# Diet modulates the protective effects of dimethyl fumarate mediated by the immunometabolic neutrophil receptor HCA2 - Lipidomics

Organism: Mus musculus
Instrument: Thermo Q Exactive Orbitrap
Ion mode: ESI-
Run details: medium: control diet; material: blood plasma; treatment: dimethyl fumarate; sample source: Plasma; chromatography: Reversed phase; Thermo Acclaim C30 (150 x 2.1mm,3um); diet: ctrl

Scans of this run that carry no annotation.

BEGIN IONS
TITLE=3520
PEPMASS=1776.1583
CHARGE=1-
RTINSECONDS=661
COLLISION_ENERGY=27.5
1051.037 97
1031.276 100
847.162 93
799.589 83
387.994 86
276.374 70
153.748 55
138.929 49
END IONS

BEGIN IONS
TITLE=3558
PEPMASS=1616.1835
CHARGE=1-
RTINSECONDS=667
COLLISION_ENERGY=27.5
770.571 37
508.341 7
283.264 34
279.233 100
END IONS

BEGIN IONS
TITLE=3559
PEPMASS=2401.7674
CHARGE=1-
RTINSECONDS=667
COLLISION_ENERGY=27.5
771.576 10
770.572 51
508.342 7
284.267 2
283.264 34
280.236 8
279.233 100
END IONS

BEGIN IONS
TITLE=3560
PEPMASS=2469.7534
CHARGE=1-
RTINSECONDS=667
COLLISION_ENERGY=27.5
1201.813 14
770.568 38
525.594 12
283.265 26
279.233 100
265.718 10
176.655 9
END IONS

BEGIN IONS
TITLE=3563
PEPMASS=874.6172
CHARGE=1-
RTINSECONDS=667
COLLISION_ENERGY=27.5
809.430 4
339.075 4
283.264 8
279.232 17
161.882 3
105.862 3
91.975 15
89.025 100
END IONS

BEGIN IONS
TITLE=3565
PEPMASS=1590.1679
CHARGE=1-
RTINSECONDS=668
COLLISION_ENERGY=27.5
770.576 31
744.557 27
358.554 12
283.264 27
281.249 70
279.234 100
271.621 15
255.234 23
253.140 12
149.752 10
127.667 9
END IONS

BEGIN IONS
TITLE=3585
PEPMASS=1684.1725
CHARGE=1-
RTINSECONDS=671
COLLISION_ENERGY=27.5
770.566 20
328.234 8
298.579 8
283.264 40
280.237 16
279.233 100
270.041 8
189.642 6
177.114 7
165.897 6
151.641 6
146.105 6
145.681 5
140.751 7
133.890 5
END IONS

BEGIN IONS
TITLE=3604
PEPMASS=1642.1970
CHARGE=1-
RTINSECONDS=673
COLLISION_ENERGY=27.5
1055.702 5
796.579 14
795.578 6
771.583 6
770.570 20
660.464 5
649.853 5
538.954 4
446.792 4
332.690 5
309.280 14
304.238 6
303.233 19
284.269 5
283.263 24
280.237 8
279.233 100
178.186 3
168.044 3
164.820 3
143.303 3
135.801 3
129.688 3
119.848 3
118.238 3
END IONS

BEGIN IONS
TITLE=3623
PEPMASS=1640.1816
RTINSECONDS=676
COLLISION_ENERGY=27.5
1218.707 15
920.528 14
794.582 29
793.625 20
770.571 37
661.403 14
651.890 14
650.899 14
421.610 13
303.234 73
283.264 63
279.233 100
246.311 10
241.038 14
196.231 11
177.266 9
159.170 9
118.712 8
114.848 7
END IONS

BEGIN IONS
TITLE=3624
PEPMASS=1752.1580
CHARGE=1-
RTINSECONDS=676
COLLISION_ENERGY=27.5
530.502 100
352.192 86
291.685 84
128.998 59
128.379 56
125.669 48
END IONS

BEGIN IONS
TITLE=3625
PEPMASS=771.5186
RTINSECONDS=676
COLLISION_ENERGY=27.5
509.342 2
284.268 24
283.264 34
280.237 71
279.233 100
224.069 3
168.044 5
91.975 5
END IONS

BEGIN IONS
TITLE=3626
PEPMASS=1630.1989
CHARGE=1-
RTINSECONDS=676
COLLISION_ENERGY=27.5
1480.194 29
770.572 29
592.617 21
537.448 21
349.336 22
283.264 42
279.233 100
228.144 17
214.791 16
124.679 13
END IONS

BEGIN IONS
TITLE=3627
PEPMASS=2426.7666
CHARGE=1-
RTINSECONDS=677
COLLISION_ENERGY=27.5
981.945 34
597.589 34
494.917 27
303.234 44
283.264 53
279.233 100
208.792 22
198.245 21
END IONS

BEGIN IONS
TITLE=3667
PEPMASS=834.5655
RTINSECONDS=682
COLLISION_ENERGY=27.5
834.565 8
766.534 5
619.320 3
524.338 8
480.308 6
465.718 2
405.278 4
327.233 56
303.233 100
285.273 4
284.270 5
283.271 29
283.238 29
282.242 3
281.241 12
280.237 15
279.234 5
259.244 10
253.087 3
229.197 7
196.039 3
140.013 3
121.103 3
117.119 2
91.980 6
91.973 16
85.878 3
59.014 4
END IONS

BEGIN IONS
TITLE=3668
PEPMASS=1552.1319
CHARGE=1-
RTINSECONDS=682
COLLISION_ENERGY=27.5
832.898 5
766.539 17
728.025 4
547.495 4
512.441 4
480.309 8
337.178 4
303.233 100
283.264 43
277.926 3
276.496 3
276.464 3
259.243 6
192.401 3
164.578 2
154.222 2
146.716 2
130.782 2
END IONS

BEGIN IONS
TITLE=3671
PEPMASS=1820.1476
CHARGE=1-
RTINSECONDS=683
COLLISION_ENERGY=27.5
1239.679 77
1170.473 83
954.588 89
755.901 100
740.081 79
282.159 77
219.876 58
200.126 54
142.671 46
128.786 39
END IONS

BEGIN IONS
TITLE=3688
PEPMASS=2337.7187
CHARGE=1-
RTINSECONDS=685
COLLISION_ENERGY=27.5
1758.212 35
645.991 36
586.429 34
482.849 34
319.586 25
303.234 100
296.762 26
283.264 32
249.685 26
END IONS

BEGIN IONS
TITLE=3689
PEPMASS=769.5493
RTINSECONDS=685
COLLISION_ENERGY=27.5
606.239 31
598.238 26
305.241 37
304.236 56
303.234 42
284.269 34
181.049 25
91.974 100
67.926 22
END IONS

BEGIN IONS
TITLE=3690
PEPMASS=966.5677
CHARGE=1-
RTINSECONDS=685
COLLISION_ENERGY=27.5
581.111 3
511.395 2
279.233 2
112.987 100
91.978 5
END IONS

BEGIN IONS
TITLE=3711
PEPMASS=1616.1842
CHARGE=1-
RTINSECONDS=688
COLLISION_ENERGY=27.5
1097.655 3
884.442 4
770.572 37
702.298 3
591.643 4
585.749 3
508.340 6
448.310 3
411.867 3
303.234 2
283.264 31
279.262 6
279.233 100
241.450 2
229.240 2
END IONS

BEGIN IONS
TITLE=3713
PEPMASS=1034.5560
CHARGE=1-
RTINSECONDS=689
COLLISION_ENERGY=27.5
764.380 4
659.312 3
308.999 3
180.974 8
112.987 100
91.975 24
END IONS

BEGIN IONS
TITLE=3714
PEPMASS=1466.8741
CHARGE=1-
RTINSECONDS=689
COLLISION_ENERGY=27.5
1466.863 80
1251.184 25
1159.782 31
1126.894 29
705.772 27
375.431 23
306.083 100
302.729 25
116.037 25
END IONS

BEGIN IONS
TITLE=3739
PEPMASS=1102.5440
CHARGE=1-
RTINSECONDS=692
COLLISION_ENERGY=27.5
994.771 5
707.928 5
248.961 13
180.975 11
158.922 4
112.987 100
91.979 15
91.972 22
END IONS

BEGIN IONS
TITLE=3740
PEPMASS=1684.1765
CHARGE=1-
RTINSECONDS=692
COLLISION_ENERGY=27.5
662.129 76
502.268 75
467.611 72
279.236 100
268.819 74
158.975 49
129.512 49
END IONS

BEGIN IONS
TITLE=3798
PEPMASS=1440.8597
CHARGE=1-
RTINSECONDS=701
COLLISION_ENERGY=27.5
1440.852 100
1133.769 39
765.762 28
599.029 25
473.009 26
439.035 27
365.118 28
319.192 24
309.889 26
306.083 95
289.953 22
129.092 21
END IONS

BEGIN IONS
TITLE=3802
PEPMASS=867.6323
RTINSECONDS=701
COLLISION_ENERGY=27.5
735.297 17
493.352 17
332.268 73
331.265 100
103.930 16
91.979 37
91.973 43
END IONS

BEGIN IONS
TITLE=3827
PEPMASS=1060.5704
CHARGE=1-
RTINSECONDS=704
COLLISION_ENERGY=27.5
967.470 5
581.988 5
371.918 4
243.158 4
180.973 6
112.987 100
110.147 3
91.974 16
76.101 3
END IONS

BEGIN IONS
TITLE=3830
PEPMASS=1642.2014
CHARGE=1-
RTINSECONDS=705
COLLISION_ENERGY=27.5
852.498 18
796.589 43
770.570 36
655.276 18
517.183 17
463.829 14
422.344 15
416.649 14
305.248 100
283.265 57
279.266 12
279.234 83
182.029 11
180.831 11
139.111 9
116.557 10
END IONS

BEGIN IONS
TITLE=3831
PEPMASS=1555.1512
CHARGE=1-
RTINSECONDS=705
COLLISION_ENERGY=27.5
773.103 11
743.540 13
466.816 9
332.103 9
308.525 8
283.265 30
280.236 19
279.233 100
274.406 10
147.176 6
115.259 5
END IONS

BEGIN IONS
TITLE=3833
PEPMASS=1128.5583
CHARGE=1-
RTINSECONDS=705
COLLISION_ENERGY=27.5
903.699 9
804.104 13
444.663 10
249.894 10
214.799 10
180.974 18
168.162 8
112.987 100
91.974 28
END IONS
